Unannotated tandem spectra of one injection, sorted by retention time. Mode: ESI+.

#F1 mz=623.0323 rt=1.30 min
[331.9536, 10.01] [393.9699, 17.33] [413.9782, 10.99] [415.9734, 12.40] [455.9863, 18.94] [475.9937, 18.18]
[477.9911, 30.00] [540.0076, 88.12] [558.0176, 28.46] [623.0320, 100.00]

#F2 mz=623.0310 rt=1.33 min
[331.9561, 8.71] [393.9718, 18.91] [413.9784, 13.90] [415.9731, 10.80] [455.9867, 12.42] [475.9955, 16.95]
[477.9900, 33.34] [540.0060, 85.13] [558.0169, 28.11] [623.0316, 100.00]

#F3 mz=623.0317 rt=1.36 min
[331.9556, 7.37] [393.9705, 25.02] [413.9795, 16.14] [415.9727, 11.43] [455.9850, 15.94] [475.9923, 17.88]
[477.9887, 28.26] [540.0072, 86.32] [558.0163, 25.76] [623.0323, 100.00]

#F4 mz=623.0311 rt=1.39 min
[331.9577, 8.87] [393.9724, 15.80] [413.9779, 9.85] [415.9750, 9.05] [455.9878, 10.66] [475.9960, 15.91]
[477.9891, 33.75] [540.0060, 77.84] [558.0175, 28.91] [623.0323, 100.00]

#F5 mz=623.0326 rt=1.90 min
[331.9525, 9.14] [393.9729, 19.08] [413.9767, 14.19] [415.9741, 10.80] [455.9859, 11.35] [475.9937, 15.19]
[477.9901, 28.42] [540.0063, 79.28] [558.0163, 26.25] [623.0317, 100.00]

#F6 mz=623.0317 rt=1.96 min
[331.9563, 10.52] [393.9727, 17.55] [413.9765, 14.24] [415.9702, 13.91] [455.9880, 13.85] [475.9928, 16.94]
[477.9896, 35.99] [540.0058, 89.27] [558.0161, 27.88] [623.0318, 100.00]

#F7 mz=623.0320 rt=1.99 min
[393.9720, 21.62] [413.9776, 13.38] [415.9729, 13.25] [455.9870, 18.78] [475.9944, 15.29] [477.9899, 27.26]
[540.0053, 68.92] [541.0059, 8.80] [558.0161, 27.28] [623.0320, 100.00]

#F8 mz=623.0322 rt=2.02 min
[393.9720, 15.21] [413.9765, 9.73] [415.9716, 13.37] [455.9851, 11.26] [475.9926, 18.65] [477.9896, 29.35]
[540.0074, 80.38] [541.0118, 7.76] [558.0165, 27.30] [623.0320, 100.00]

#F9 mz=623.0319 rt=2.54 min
[393.9711, 21.90] [413.9768, 12.37] [415.9747, 13.43] [455.9897, 18.51] [475.9922, 17.68] [477.9900, 39.67]
[540.0076, 100.00] [541.0117, 12.93] [558.0190, 35.39] [623.0320, 98.68]

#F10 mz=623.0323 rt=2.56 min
[393.9723, 19.24] [413.9789, 10.10] [415.9761, 13.99] [455.9865, 17.49] [475.9941, 19.31] [477.9922, 31.76]
[540.0061, 92.61] [541.0121, 10.07] [558.0167, 27.57] [623.0329, 100.00]

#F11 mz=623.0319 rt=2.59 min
[351.9607, 10.81] [393.9708, 20.30] [413.9776, 12.59] [415.9737, 13.31] [455.9863, 17.98] [475.9957, 24.70]
[477.9902, 32.54] [540.0073, 88.07] [558.0165, 29.44] [623.0320, 100.00]

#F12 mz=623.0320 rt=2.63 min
[331.9561, 11.73] [393.9689, 19.57] [413.9802, 10.79] [455.9870, 15.60] [475.9907, 21.37] [477.9894, 27.24]
[540.0058, 92.81] [541.0110, 10.14] [558.0182, 28.40] [623.0332, 100.00]

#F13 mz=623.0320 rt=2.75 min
[393.9720, 11.34] [413.9795, 14.34] [415.9742, 13.47] [455.9879, 12.30] [475.9928, 16.51] [477.9912, 29.74]
[540.0069, 84.56] [541.0107, 9.93] [558.0181, 20.23] [623.0327, 100.00]

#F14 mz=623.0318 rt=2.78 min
[393.9708, 18.86] [413.9791, 10.98] [415.9720, 14.84] [455.9885, 13.80] [475.9931, 18.20] [477.9884, 39.38]
[540.0071, 90.75] [541.0091, 11.94] [558.0176, 31.59] [623.0320, 100.00]

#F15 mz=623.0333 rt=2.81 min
[351.9610, 10.86] [393.9712, 15.50] [415.9737, 15.39] [455.9889, 14.46] [475.9926, 16.77] [477.9907, 30.97]
[540.0053, 95.38] [541.0068, 13.86] [558.0170, 31.79] [623.0339, 100.00]

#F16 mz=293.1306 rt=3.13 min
[123.0404, 8.19] [123.0814, 10.63] [133.1015, 11.32] [136.0626, 100.00] [137.0629, 14.40] [202.1057, 8.13]
[235.0986, 8.71] [236.0584, 9.58] [237.1119, 15.33] [277.1459, 8.42]

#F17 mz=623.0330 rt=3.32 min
[331.9567, 6.84] [393.9735, 12.95] [413.9787, 8.94] [415.9728, 17.09] [455.9868, 11.69] [475.9913, 16.88]
[477.9898, 27.88] [540.0062, 75.58] [558.0175, 30.90] [623.0326, 100.00]

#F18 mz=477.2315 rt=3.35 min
[95.0863, 56.10] [119.0876, 61.62] [121.1023, 58.54] [123.0814, 53.86] [149.0968, 74.12] [171.1180, 69.97]
[197.1346, 66.80] [223.1500, 100.00] [237.1660, 58.15] [251.1823, 56.69]

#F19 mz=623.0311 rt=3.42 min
[393.9702, 14.87] [413.9777, 11.68] [415.9729, 11.30] [455.9885, 15.04] [475.9942, 14.01] [477.9884, 36.69]
[540.0054, 79.33] [541.0086, 9.61] [558.0134, 22.69] [623.0317, 100.00]

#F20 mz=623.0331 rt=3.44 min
[331.9553, 8.32] [393.9695, 16.48] [413.9756, 11.40] [455.9841, 16.28] [475.9939, 19.77] [477.9920, 27.27]
[540.0055, 96.49] [541.0083, 10.92] [558.0153, 28.06] [623.0317, 100.00]

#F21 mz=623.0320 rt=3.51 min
[393.9733, 13.82] [413.9773, 11.37] [415.9749, 13.85] [455.9879, 11.50] [475.9922, 15.86] [477.9900, 31.44]
[540.0069, 72.93] [541.0068, 11.64] [558.0178, 30.73] [623.0333, 100.00]

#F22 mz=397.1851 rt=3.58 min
[98.0975, 19.78] [112.0771, 81.45] [114.0918, 11.29] [209.0785, 11.82] [212.1664, 100.00] [213.1687, 11.82]
[268.1919, 38.13] [269.1924, 9.44] [284.1859, 20.10] [380.2813, 10.05]

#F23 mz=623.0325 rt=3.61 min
[331.9567, 11.37] [393.9716, 17.85] [413.9785, 11.58] [455.9887, 10.65] [475.9955, 15.59] [477.9887, 26.56]
[540.0049, 78.71] [541.0105, 9.25] [558.0174, 27.16] [623.0308, 100.00]

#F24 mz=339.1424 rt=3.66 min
[147.0459, 7.41] [175.0398, 100.00] [176.0442, 11.58] [193.0508, 45.24] [205.0514, 78.61] [206.0540, 11.04]
[273.1140, 26.76] [283.0981, 12.02] [301.1086, 34.45] [319.1201, 23.18]

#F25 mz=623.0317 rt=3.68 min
[331.9564, 9.54] [393.9721, 20.50] [415.9748, 11.30] [455.9888, 17.19] [475.9910, 17.88] [477.9882, 28.12]
[540.0065, 80.16] [541.0120, 11.63] [558.0159, 27.54] [623.0334, 100.00]

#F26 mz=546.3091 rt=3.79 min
[95.0871, 7.90] [105.0711, 1.90] [123.0811, 2.40] [131.0863, 2.47] [136.0631, 53.52] [137.0634, 2.96]
[159.1176, 2.04] [528.2967, 5.17] [529.3000, 2.07] [546.3084, 100.00]

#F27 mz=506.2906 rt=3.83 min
[95.0866, 11.05] [109.1033, 10.16] [123.0830, 13.24] [143.0837, 10.68] [157.1018, 17.14] [187.1098, 11.61]
[203.1113, 10.16] [271.1671, 12.41] [297.1893, 10.25] [506.2926, 100.00]

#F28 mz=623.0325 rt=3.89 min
[393.9696, 16.62] [413.9750, 11.92] [415.9718, 8.05] [455.9886, 12.75] [475.9939, 14.14] [477.9912, 32.32]
[540.0069, 75.02] [541.0151, 8.00] [558.0176, 22.72] [623.0336, 100.00]

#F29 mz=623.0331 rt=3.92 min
[393.9725, 13.26] [413.9797, 12.56] [455.9854, 17.36] [475.9954, 12.19] [477.9907, 33.69] [540.0063, 76.24]
[541.0073, 9.21] [558.0146, 24.10] [620.3304, 11.05] [623.0315, 100.00]

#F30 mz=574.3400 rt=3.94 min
[95.0860, 3.37] [123.0429, 1.63] [123.0841, 1.33] [164.0944, 48.83] [165.0972, 4.87] [171.1169, 1.31]
[177.0962, 1.18] [556.3281, 4.55] [557.3276, 1.45] [574.3395, 100.00]

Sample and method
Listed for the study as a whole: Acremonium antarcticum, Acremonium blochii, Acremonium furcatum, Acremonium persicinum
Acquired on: impact HD
Preparation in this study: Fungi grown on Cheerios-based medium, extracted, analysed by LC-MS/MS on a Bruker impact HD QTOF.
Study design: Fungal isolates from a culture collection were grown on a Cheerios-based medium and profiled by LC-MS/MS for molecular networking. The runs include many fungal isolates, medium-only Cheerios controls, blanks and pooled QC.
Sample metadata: medium: Cheerios-based medium; method: LC-MS/MS, Bruker impact HD
Data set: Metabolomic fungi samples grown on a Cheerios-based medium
